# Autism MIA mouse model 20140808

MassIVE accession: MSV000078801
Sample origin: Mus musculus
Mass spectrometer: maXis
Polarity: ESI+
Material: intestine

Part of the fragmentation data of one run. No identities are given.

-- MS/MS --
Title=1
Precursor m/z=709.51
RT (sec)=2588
|m/z|rel. int.|
|---:|---:|
|184.64|10|
|198.73|8|
|227.47|8|
|241.20|8|
|267.17|10|
|337.28|8|
|351.24|16|
|363.18|8|
|368.20|8|
|377.12|13|
|377.24|100|
|377.31|11|
|378.24|22|
|379.54|9|
|381.24|8|
|392.30|10|
|415.27|11|
|503.18|9|
|523.46|10|
|526.50|9|
|532.36|12|
|538.50|8|
|640.49|11|
|643.50|9|
|644.53|9|
|645.55|9|
|672.89|11|
|677.90|9|
|694.54|8|
|705.92|10|
|706.46|8|
|706.50|9|
|706.56|10|
|707.43|13|
|707.45|9|
|707.50|16|

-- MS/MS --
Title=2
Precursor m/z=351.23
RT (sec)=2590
|m/z|rel. int.|
|---:|---:|
|59.56|15|
|93.19|16|
|129.08|4|
|142.93|11|
|160.98|12|
|169.67|12|
|172.17|10|
|174.14|20|
|194.22|2|
|217.07|18|
|223.08|9|
|223.85|11|
|245.60|14|
|255.08|16|
|280.23|2|
|302.20|17|
|305.63|12|
|313.29|9|
|325.84|14|
|331.30|16|
|334.27|16|
|334.59|10|
|348.38|10|
|348.51|10|
|349.17|15|
|349.27|19|
|349.40|8|
|351.23|100|
|351.28|20|
|351.48|7|
|351.57|12|

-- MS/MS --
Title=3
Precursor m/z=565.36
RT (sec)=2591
|m/z|rel. int.|
|---:|---:|
|129.18|18|
|149.15|19|
|188.10|19|
|249.12|13|
|264.27|18|
|265.18|17|
|265.28|20|
|273.12|14|
|291.79|13|
|301.13|16|
|302.13|12|
|332.63|13|
|362.93|14|
|419.18|15|
|422.16|12|
|435.30|21|
|435.33|14|
|485.30|17|
|514.06|19|
|524.54|17|
|532.37|20|
|532.87|17|
|532.91|16|
|543.99|18|
|548.52|32|
|548.56|14|
|560.68|21|
|561.83|16|
|562.36|41|
|562.86|33|
|563.36|21|
|563.44|15|
|563.86|16|
|565.29|12|
|565.36|100|
|565.42|15|

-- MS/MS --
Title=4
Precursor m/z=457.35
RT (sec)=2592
|m/z|rel. int.|
|---:|---:|
|91.29|22|
|93.40|34|
|246.81|16|
|286.96|29|
|317.23|3|
|349.02|19|
|350.23|16|
|362.12|14|
|372.08|24|
|379.20|10|
|388.22|18|
|388.25|16|
|393.21|21|
|414.28|12|
|443.24|21|
|451.14|14|
|455.17|23|
|455.23|27|
|455.29|39|
|455.34|17|
|455.37|19|
|457.03|19|
|457.22|25|
|457.34|100|
|457.47|10|
|457.65|9|

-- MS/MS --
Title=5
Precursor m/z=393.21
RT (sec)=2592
|m/z|rel. int.|
|---:|---:|
|86.81|38|
|234.01|22|
|259.95|16|
|264.26|24|
|319.30|33|
|370.29|34|
|391.16|32|
|391.19|55|
|392.98|28|
|393.20|100|
|393.29|28|
|393.54|12|

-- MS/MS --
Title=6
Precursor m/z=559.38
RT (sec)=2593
|m/z|rel. int.|
|---:|---:|
|134.99|16|
|223.15|19|
|235.13|15|
|307.27|26|
|351.24|12|
|352.22|18|
|375.93|13|
|377.25|17|
|378.25|17|
|434.82|19|
|469.98|11|
|475.15|16|
|491.23|14|
|491.39|19|
|493.42|15|
|501.39|12|
|541.94|18|
|555.28|17|
|555.36|15|
|555.39|15|
|555.47|11|
|555.86|18|
|556.37|42|
|556.43|14|
|556.73|15|
|556.88|38|
|557.36|20|
|557.39|16|
|557.49|13|
|557.83|15|
|559.07|16|
|559.14|14|
|559.38|100|
|559.46|16|
|559.50|13|
|559.52|18|

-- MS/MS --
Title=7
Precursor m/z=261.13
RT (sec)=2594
|m/z|rel. int.|
|---:|---:|
|105.96|52|
|123.04|64|
|136.97|8|
|157.65|59|
|161.09|44|
|178.98|51|
|180.01|56|
|180.98|40|
|202.08|24|
|259.12|46|
|261.13|100|
|261.17|50|
|261.22|41|
|261.38|22|

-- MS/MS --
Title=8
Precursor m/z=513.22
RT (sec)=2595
|m/z|rel. int.|
|---:|---:|
|60.66|31|
|115.68|27|
|190.77|28|
|199.06|31|
|203.00|35|
|247.73|35|
|270.97|38|
|286.24|27|
|343.17|33|
|377.24|87|
|377.29|26|
|378.24|34|
|378.27|35|
|405.89|28|
|430.26|44|
|445.22|31|
|445.31|36|
|452.27|45|
|453.81|31|
|467.57|33|
|475.55|40|
|495.39|34|
|504.45|27|
|508.38|28|
|509.62|30|
|510.34|69|
|510.84|26|
|510.87|41|
|511.23|35|
|511.32|71|
|511.35|100|
|513.21|53|
|513.32|27|
|513.38|29|
|513.42|27|
|513.45|38|

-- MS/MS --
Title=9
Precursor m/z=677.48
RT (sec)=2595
|m/z|rel. int.|
|---:|---:|
|93.81|13|
|132.23|24|
|158.97|16|
|184.07|13|
|191.03|17|
|295.17|19|
|313.27|20|
|345.24|13|
|364.27|22|
|371.16|14|
|376.25|16|
|388.12|15|
|425.32|18|
|459.31|20|
|496.28|18|
|501.31|18|
|532.35|15|
|536.53|24|
|540.56|16|
|556.46|16|
|557.43|12|
|591.81|14|
|594.47|14|
|609.38|12|
|635.04|13|
|640.93|16|
|673.65|12|
|674.46|17|
|675.43|15|
|675.46|13|
|675.52|13|
|675.57|14|
|677.35|22|
|677.49|100|
|677.55|27|
|677.60|26|

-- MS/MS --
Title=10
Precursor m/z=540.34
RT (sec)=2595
|m/z|rel. int.|
|---:|---:|
|88.12|43|
|111.11|40|
|120.05|41|
|129.41|47|
|141.08|39|
|142.09|45|
|149.05|36|
|149.08|37|
|151.03|64|
|187.93|47|
|209.11|35|
|211.13|37|
|221.13|50|
|265.24|44|
|265.97|32|
|284.15|33|
|303.29|38|
|339.23|36|
|345.19|39|
|375.19|31|
|397.27|35|
|404.90|31|
|413.32|82|
|441.30|42|
|442.29|33|
|459.35|37|
|471.32|43|
|474.41|39|
|480.34|34|
|511.29|47|
|525.41|44|
|537.38|46|
|538.51|41|
|540.29|43|
|540.34|100|
|540.54|44|

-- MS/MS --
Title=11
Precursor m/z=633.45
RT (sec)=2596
|m/z|rel. int.|
|---:|---:|
|133.08|5|
|158.96|5|
|226.95|11|
|348.66|4|
|362.92|5|
|364.92|4|
|371.16|4|
|381.80|5|
|430.91|5|
|451.79|6|
|456.32|4|
|463.30|4|
|478.20|4|
|481.30|5|
|502.09|5|
|524.34|5|
|547.53|5|
|565.37|9|
|565.56|5|
|566.36|8|
|598.38|9|
|598.42|5|
|598.92|5|
|618.38|4|
|630.40|4|
|630.44|5|
|630.96|4|
|631.36|4|
|631.45|17|
|631.55|5|
|631.58|6|
|633.33|4|
|633.45|100|
|633.53|4|
|633.55|8|
|633.65|4|

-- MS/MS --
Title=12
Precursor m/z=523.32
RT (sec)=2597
|m/z|rel. int.|
|---:|---:|
|123.11|20|
|136.63|29|
|146.11|42|
|148.97|47|
|163.00|35|
|236.16|30|
|254.14|38|
|265.27|57|
|353.75|60|
|369.70|23|
|386.26|36|
|388.22|30|
|417.38|56|
|419.22|29|
|437.11|20|
|450.43|35|
|455.18|33|
|455.28|23|
|459.42|32|
|463.31|31|
|478.21|47|
|488.85|44|
|493.24|26|
|517.55|20|
|520.59|20|
|521.26|23|
|521.29|30|
|521.33|51|
|523.33|100|
|523.59|51|

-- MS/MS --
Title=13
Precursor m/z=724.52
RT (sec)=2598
|m/z|rel. int.|
|---:|---:|
|120.97|27|
|133.11|30|
|164.92|22|
|177.00|27|
|184.07|26|
|197.34|30|
|209.78|29|
|226.95|27|
|237.22|30|
|245.10|23|
|305.33|23|
|307.86|32|
|339.29|23|
|340.30|26|
|350.22|31|
|370.28|22|
|385.18|23|
|388.23|24|
|390.27|27|
|408.95|25|
|415.19|25|
|463.34|25|
|553.09|24|
|588.55|22|
|623.36|26|
|675.88|33|
|682.14|23|
|685.43|81|
|686.44|48|
|691.18|33|
|718.82|28|
|721.48|35|
|722.43|22|
|722.48|50|
|722.59|37|
|724.52|100|

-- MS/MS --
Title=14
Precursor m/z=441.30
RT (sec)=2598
|m/z|rel. int.|
|---:|---:|
|120.01|23|
|120.14|4|
|141.09|33|
|143.71|12|
|154.98|35|
|173.27|27|
|188.08|20|
|216.47|17|
|221.03|21|
|233.42|9|
|239.03|29|
|298.25|35|
|315.16|20|
|316.36|8|
|324.19|15|
|371.17|19|
|372.82|21|
|377.24|44|
|385.19|27|
|394.47|10|
|411.13|27|
|438.43|10|
|438.80|29|
|439.30|24|
|441.14|21|
|441.30|100|
|441.35|11|
|441.37|18|

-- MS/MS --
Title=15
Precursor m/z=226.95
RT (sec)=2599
|m/z|rel. int.|
|---:|---:|
|96.50|37|
|119.80|33|
|139.67|30|
|157.04|18|
|158.96|37|
|162.99|33|
|168.08|20|
|173.13|28|
|182.09|51|
|183.10|41|
|185.10|28|
|187.42|36|
|209.11|30|
|210.13|27|
|211.17|25|
|212.14|39|
|214.19|39|
|216.57|5|
|227.04|35|
|227.16|100|
|227.21|46|
|227.25|35|

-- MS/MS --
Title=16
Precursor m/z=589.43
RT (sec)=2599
|m/z|rel. int.|
|---:|---:|
|270.98|6|
|293.17|4|
|301.21|7|
|319.13|5|
|403.37|4|
|410.21|5|
|523.32|5|
|524.22|7|
|524.32|4|
|525.26|4|
|532.86|6|
|547.46|4|
|554.37|35|
|554.52|5|
|554.56|5|
|554.88|10|
|555.33|5|
|555.37|8|
|555.41|5|
|555.86|5|
|556.26|4|
|570.34|5|
|577.36|4|
|585.39|6|
|585.45|5|
|585.80|4|
|586.37|4|
|586.42|6|
|587.35|4|
|587.41|6|
|587.48|6|
|587.55|6|
|587.78|5|
|589.43|100|
|589.53|5|
|589.68|5|

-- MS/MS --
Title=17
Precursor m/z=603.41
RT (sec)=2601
|m/z|rel. int.|
|---:|---:|
|63.86|35|
|179.99|26|
|184.08|23|
|195.00|31|
|197.97|32|
|198.01|21|
|226.96|22|
|261.13|26|
|264.27|34|
|265.95|20|
|347.30|29|
|390.28|29|
|403.93|24|
|446.28|26|
|465.14|27|
|466.27|23|
|497.29|21|
|504.36|23|
|523.66|20|
|532.35|23|
|532.87|20|
|536.35|27|
|539.35|29|
|541.33|25|
|542.31|23|
|554.35|24|
|566.42|36|
|569.91|37|
|600.35|39|
|600.38|36|
|600.42|27|
|601.43|45|
|601.49|44|
|603.42|100|
|603.48|54|
|603.52|21|

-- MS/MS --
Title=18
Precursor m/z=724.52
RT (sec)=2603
|m/z|rel. int.|
|---:|---:|
|55.55|39|
|111.12|35|
|120.97|37|
|135.01|28|
|135.14|32|
|164.01|36|
|165.10|31|
|184.08|30|
|198.15|30|
|226.95|33|
|261.26|29|
|337.27|28|
|340.29|32|
|345.96|30|
|364.89|38|
|390.28|44|
|430.90|28|
|437.19|38|
|498.91|32|
|518.96|30|
|526.27|29|
|566.88|30|
|590.48|31|
|655.76|37|
|685.44|90|
|685.52|32|
|685.77|33|
|686.44|56|
|687.46|35|
|721.46|52|
|721.50|47|
|721.95|32|
|722.42|28|
|724.53|100|
|724.63|30|
|724.69|29|

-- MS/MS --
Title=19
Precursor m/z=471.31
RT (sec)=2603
|m/z|rel. int.|
|---:|---:|
|129.99|15|
|135.00|16|
|174.11|12|
|203.10|14|
|265.96|17|
|266.00|6|
|266.98|15|
|270.97|15|
|312.61|13|
|321.33|13|
|341.23|12|
|345.01|16|
|350.75|9|
|387.18|15|
|401.35|8|
|403.05|11|
|404.19|12|
|405.30|12|
|406.30|14|
|468.34|15|
|468.55|9|
|469.28|11|
|469.32|25|
|469.38|17|
|469.42|19|
|471.12|15|
|471.33|100|
|471.51|9|

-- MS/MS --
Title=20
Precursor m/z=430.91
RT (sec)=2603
|m/z|rel. int.|
|---:|---:|
|107.85|9|
|158.96|26|
|164.98|11|
|193.32|14|
|226.58|8|
|226.95|100|
|227.94|9|
|228.00|4|
|230.58|6|
|312.30|8|
|313.99|9|
|335.89|10|
|369.33|11|
|370.27|11|
|383.25|10|
|389.21|10|
|413.31|9|
|413.36|7|
|427.31|16|
|427.71|4|
|428.30|23|
|428.37|11|
|429.23|9|
|429.32|37|
|430.78|15|
|431.20|10|
|431.26|16|
|431.29|15|

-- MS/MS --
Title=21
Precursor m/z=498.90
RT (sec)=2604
|m/z|rel. int.|
|---:|---:|
|82.69|34|
|129.15|23|
|158.96|31|
|159.07|28|
|177.00|18|
|184.09|27|
|226.95|100|
|235.77|21|
|240.27|22|
|257.99|29|
|299.93|21|
|304.16|20|
|332.20|22|
|339.40|18|
|362.92|21|
|382.26|18|
|390.03|19|
|430.90|25|
|431.17|23|
|431.31|26|
|432.01|19|
|455.11|25|
|456.12|47|
|457.14|21|
|457.16|23|
|476.42|22|
|496.32|75|
|496.42|26|
|496.82|25|
|497.18|18|
|497.26|27|
|497.31|32|
|497.36|45|
|499.15|22|
|499.26|26|
|499.29|19|

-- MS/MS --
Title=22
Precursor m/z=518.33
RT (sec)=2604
|m/z|rel. int.|
|---:|---:|
|80.00|23|
|135.00|25|
|201.09|24|
|226.95|24|
|229.16|21|
|241.97|23|
|242.92|18|
|310.91|17|
|312.30|19|
|350.15|17|
|351.77|21|
|365.29|18|
|381.29|19|
|417.65|22|
|439.75|21|
|446.30|17|
|447.31|25|
|447.89|18|
|456.40|17|
|488.34|20|
|496.31|19|
|496.43|22|
|507.50|26|
|512.68|21|
|515.30|23|
|515.35|43|
|515.42|19|
|516.26|24|
|516.30|29|
|516.37|44|
|516.80|30|
|518.17|18|
|518.33|100|
|518.37|43|
|518.47|21|
|518.62|24|

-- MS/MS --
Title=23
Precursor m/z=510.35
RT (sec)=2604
|m/z|rel. int.|
|---:|---:|
|132.98|22|
|143.60|17|
|174.94|22|
|181.20|24|
|184.07|17|
|259.08|17|
|278.22|17|
|325.21|21|
|331.76|18|
|354.75|20|
|359.77|14|
|371.97|16|
|376.32|13|
|409.26|19|
|413.26|15|
|439.15|15|
|441.31|13|
|442.24|18|
|445.29|27|
|445.34|21|
|446.29|13|
|450.36|13|
|462.27|19|
|463.26|20|
|474.33|19|
|475.29|16|
|475.80|22|
|476.88|14|
|486.95|18|
|507.33|23|
|508.30|20|
|508.36|14|
|510.22|14|
|510.35|100|
|510.54|19|
|510.61|16|

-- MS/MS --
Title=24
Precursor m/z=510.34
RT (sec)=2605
|m/z|rel. int.|
|---:|---:|
|133.09|28|
|185.02|24|
|210.89|26|
|215.12|15|
|222.24|20|
|235.46|14|
|273.41|19|
|314.22|14|
|340.69|13|
|367.29|15|
|371.15|16|
|373.20|22|
|377.16|23|
|377.23|15|
|385.27|22|
|395.23|14|
|411.24|15|
|439.15|18|
|442.32|14|
|445.29|26|
|446.17|21|
|446.29|22|
|463.32|17|
|469.34|21|
|474.80|24|
|499.35|16|
|502.90|14|
|504.88|22|
|507.33|22|
|507.85|27|
|508.33|15|
|508.58|18|
|508.83|20|
|510.00|33|
|510.34|100|

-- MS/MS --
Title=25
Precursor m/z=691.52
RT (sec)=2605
|m/z|rel. int.|
|---:|---:|
|101.06|37|
|166.06|34|
|226.96|44|
|226.99|45|
|246.69|34|
|270.98|30|
|281.95|30|
|285.20|35|
|301.17|37|
|312.89|37|
|334.26|38|
|381.29|28|
|383.25|34|
|405.94|29|
|420.92|28|
|425.86|32|
|430.91|32|
|431.19|28|
|436.02|49|
|486.26|33|
|508.42|28|
|513.95|29|
|523.33|31|
|554.38|34|
|557.00|33|
|579.40|31|
|596.29|35|
|605.47|33|
|621.31|34|
|635.79|41|
|688.41|30|
|688.50|31|
|688.59|28|
|691.14|30|
|691.46|100|
|691.54|64|

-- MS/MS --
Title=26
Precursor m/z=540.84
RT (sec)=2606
|m/z|rel. int.|
|---:|---:|
|132.07|59|
|135.00|58|
|149.07|58|
|159.05|65|
|184.07|55|
|192.88|47|
|199.14|56|
|226.95|56|
|262.07|63|
|295.28|55|
|300.30|63|
|300.89|53|
|336.29|55|
|342.18|55|
|342.28|90|
|343.07|60|
|406.97|47|
|412.25|59|
|413.32|96|
|414.33|56|
|450.80|51|
|459.14|51|
|459.33|54|
|471.31|95|
|507.31|51|
|510.33|73|
|520.52|53|
|524.14|55|
|526.46|58|
|527.38|58|
|537.81|76|
|538.35|100|
|538.85|73|
|540.81|60|
|540.86|90|
|541.18|54|

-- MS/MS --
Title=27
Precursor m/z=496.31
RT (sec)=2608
|m/z|rel. int.|
|---:|---:|
|87.05|18|
|90.98|19|
|154.15|22|
|158.96|21|
|158.97|48|
|159.97|29|
|197.22|28|
|208.06|24|
|226.95|83|
|287.03|26|
|294.94|78|
|295.95|31|
|318.02|21|
|359.21|25|
|362.93|54|
|395.16|27|
|397.17|25|
|405.34|24|
|430.19|18|
|430.91|24|
|431.31|19|
|450.87|20|
|455.20|23|
|456.13|34|
|458.13|21|
|459.30|26|
|466.34|34|
|479.41|27|
|485.64|18|
|493.25|23|
|493.36|23|
|494.24|22|
|494.56|28|
|494.65|21|
|496.31|100|
|496.39|25|

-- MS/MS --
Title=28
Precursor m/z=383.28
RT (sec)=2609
|m/z|rel. int.|
|---:|---:|
|98.16|6|
|126.95|16|
|152.02|15|
|161.10|18|
|181.06|14|
|183.11|18|
|184.07|9|
|188.43|12|
|191.18|20|
|205.88|17|
|246.00|9|
|247.25|16|
|263.38|16|
|283.71|11|
|292.27|11|
|313.30|15|
|317.21|13|
|322.31|6|
|331.31|12|
|338.34|13|
|342.62|4|
|351.10|13|
|353.21|13|
|364.31|12|
|381.30|13|
|381.33|11|
|382.94|10|
|383.16|13|
|383.28|100|

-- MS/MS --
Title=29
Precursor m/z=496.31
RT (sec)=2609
|m/z|rel. int.|
|---:|---:|
|75.26|30|
|137.01|23|
|156.14|35|
|158.96|63|
|159.82|19|
|159.98|31|
|165.76|27|
|225.27|19|
|226.95|96|
|227.96|32|
|253.14|27|
|275.11|25|
|282.16|34|
|294.94|34|
|312.29|34|
|341.20|23|
|362.93|47|
|363.92|28|
|416.15|38|
|431.32|23|
|432.31|16|
|455.14|87|
|457.14|26|
|466.65|42|
|473.84|31|
|494.33|28|
|494.57|100|
|494.77|20|
|496.32|48|
|496.47|24|
|496.57|31|

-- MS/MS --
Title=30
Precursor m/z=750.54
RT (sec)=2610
|m/z|rel. int.|
|---:|---:|
|125.10|40|
|133.10|32|
|135.00|33|
|135.12|33|
|145.32|54|
|158.97|32|
|184.07|75|
|296.15|35|
|305.28|62|
|361.28|33|
|363.93|40|
|365.31|35|
|372.25|35|
|441.27|34|
|510.34|69|
|556.82|40|
|613.59|34|
|614.52|40|
|617.52|47|
|627.54|37|
|674.29|38|
|688.59|39|
|704.52|34|
|704.71|51|
|705.45|35|
|707.50|51|
|709.37|100|
|711.38|50|
|712.36|37|
|730.53|40|
|747.45|36|
|747.62|44|
|748.62|46|
|750.46|39|
|750.53|57|
|750.63|43|
